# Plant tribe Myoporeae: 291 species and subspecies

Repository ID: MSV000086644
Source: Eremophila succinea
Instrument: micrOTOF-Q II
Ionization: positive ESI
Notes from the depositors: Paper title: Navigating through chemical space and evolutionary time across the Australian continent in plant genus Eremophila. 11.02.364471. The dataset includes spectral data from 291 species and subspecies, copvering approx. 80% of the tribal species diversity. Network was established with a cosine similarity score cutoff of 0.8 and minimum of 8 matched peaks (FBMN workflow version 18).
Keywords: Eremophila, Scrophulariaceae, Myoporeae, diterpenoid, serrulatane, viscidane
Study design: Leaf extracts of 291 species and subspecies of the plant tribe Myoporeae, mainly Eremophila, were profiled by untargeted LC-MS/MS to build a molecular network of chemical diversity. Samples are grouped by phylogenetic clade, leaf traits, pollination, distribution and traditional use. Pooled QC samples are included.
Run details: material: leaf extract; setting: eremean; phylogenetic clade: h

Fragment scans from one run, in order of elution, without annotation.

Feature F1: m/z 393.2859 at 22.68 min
strong (>30%): 376.259
medium (5-30%): 123.040 375.285 377.259
weak (<5%): 149.056 293.192 376.419

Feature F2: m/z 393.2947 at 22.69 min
strong (>30%): 376.260
medium (5-30%): 149.060 375.288 377.259
weak (<5%): 123.045 163.074 378.270 393.295

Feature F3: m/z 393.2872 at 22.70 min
strong (>30%): 376.257
medium (5-30%): 123.043 375.289 377.271
weak (<5%): 89.062 149.066 177.112 189.116 378.263

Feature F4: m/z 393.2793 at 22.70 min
strong (>30%): 375.288 376.257 377.263
medium (5-30%): 123.046 149.061 375.336
weak (<5%): 161.062 163.094 175.072 292.215 293.194 347.303 378.253

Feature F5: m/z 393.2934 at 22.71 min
strong (>30%): 376.259
medium (5-30%): 123.046 163.075 375.288 377.264 393.296
weak (<5%): 99.115 165.061 167.039 293.179 302.191 319.255 375.389

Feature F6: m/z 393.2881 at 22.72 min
strong (>30%): 375.284 376.261 377.258
medium (5-30%): 149.058 378.265
weak (<5%): 123.045 177.113 375.387

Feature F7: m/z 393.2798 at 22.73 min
strong (>30%): 376.262
medium (5-30%): 123.044 375.289 376.449 377.259
weak (<5%): 125.126 149.057 163.070 189.093 209.124

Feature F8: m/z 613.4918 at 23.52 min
strong (>30%): 613.486
medium (5-30%): 81.079 109.099 133.099 147.115 149.131 241.192 260.208 261.219 313.271 335.257 337.271 595.480 596.475

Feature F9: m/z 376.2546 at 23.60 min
strong (>30%): 376.260
medium (5-30%): 209.136 292.193 302.188 303.187
weak (<5%): 210.155

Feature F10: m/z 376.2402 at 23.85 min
strong (>30%): 292.200 293.179 302.199 304.178

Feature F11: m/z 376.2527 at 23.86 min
strong (>30%): 209.124 292.201 293.186 302.184 303.196

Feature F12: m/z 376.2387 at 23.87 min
strong (>30%): 209.127 275.166 292.211 293.194 302.188 303.185
medium (5-30%): 211.117

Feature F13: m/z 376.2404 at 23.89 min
strong (>30%): 209.135 292.204 293.190 302.189
medium (5-30%): 303.190

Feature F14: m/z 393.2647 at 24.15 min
strong (>30%): 376.260
medium (5-30%): 377.262
weak (<5%): 378.259

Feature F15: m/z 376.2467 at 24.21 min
strong (>30%): 209.132 293.199 294.205 302.188 302.254 303.176

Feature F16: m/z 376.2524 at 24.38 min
strong (>30%): 208.150 292.199 302.190
medium (5-30%): 293.198

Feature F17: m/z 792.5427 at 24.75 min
strong (>30%): 335.257 336.257 613.481
medium (5-30%): 259.204 259.278 261.219 333.236 337.267 338.283 595.465 595.603 596.480 613.404 614.485

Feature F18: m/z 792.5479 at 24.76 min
strong (>30%): 335.257 613.486
medium (5-30%): 81.064 109.102 175.140 259.206 261.223 333.243 336.263 337.268 595.488 596.478 614.478 615.482

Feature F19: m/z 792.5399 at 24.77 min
strong (>30%): 335.256 336.260 613.484
medium (5-30%): 123.118 241.196 259.207 261.221 262.221 333.244 337.272 595.463 596.460 614.483 615.490

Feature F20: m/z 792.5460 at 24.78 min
strong (>30%): 335.255 336.262 613.478
medium (5-30%): 173.123 241.199 259.202 260.200 261.223 333.241 337.276 489.341 595.471 596.475 614.472

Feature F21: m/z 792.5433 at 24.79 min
strong (>30%): 335.256 613.480
medium (5-30%): 259.212 261.216 333.238 336.264 337.271 543.427 595.481 596.549 613.601 614.474
weak (<5%): 163.151 243.212

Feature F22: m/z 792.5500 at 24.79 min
strong (>30%): 335.257 613.484
medium (5-30%): 91.053 157.083 161.138 259.206 261.218 333.246 336.262 337.268 595.475 596.480 614.473 614.558

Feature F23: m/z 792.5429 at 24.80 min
strong (>30%): 335.258 613.482
medium (5-30%): 163.144 259.210 261.222 262.226 305.249 333.239 336.258 337.270 595.461 614.470
weak (<5%): 317.241 613.599

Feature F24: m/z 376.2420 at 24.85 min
strong (>30%): 126.059 209.131 292.199 293.187 302.189

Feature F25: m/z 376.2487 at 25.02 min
strong (>30%): 209.122 261.206 292.197 293.189 302.183 303.206

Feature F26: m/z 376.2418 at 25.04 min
strong (>30%): 209.126 293.186 302.181 302.236

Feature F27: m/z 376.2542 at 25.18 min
strong (>30%): 376.260
medium (5-30%): 209.129 218.128 218.158 292.200 293.187 302.184 303.171 303.209 358.234

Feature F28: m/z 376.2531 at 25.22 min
strong (>30%): 376.258
medium (5-30%): 292.204 302.181
weak (<5%): 209.133 293.183

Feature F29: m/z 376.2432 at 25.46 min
strong (>30%): 191.123 209.127 292.218 302.181

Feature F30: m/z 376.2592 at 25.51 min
strong (>30%): 209.122 292.236 293.183 294.211 302.189
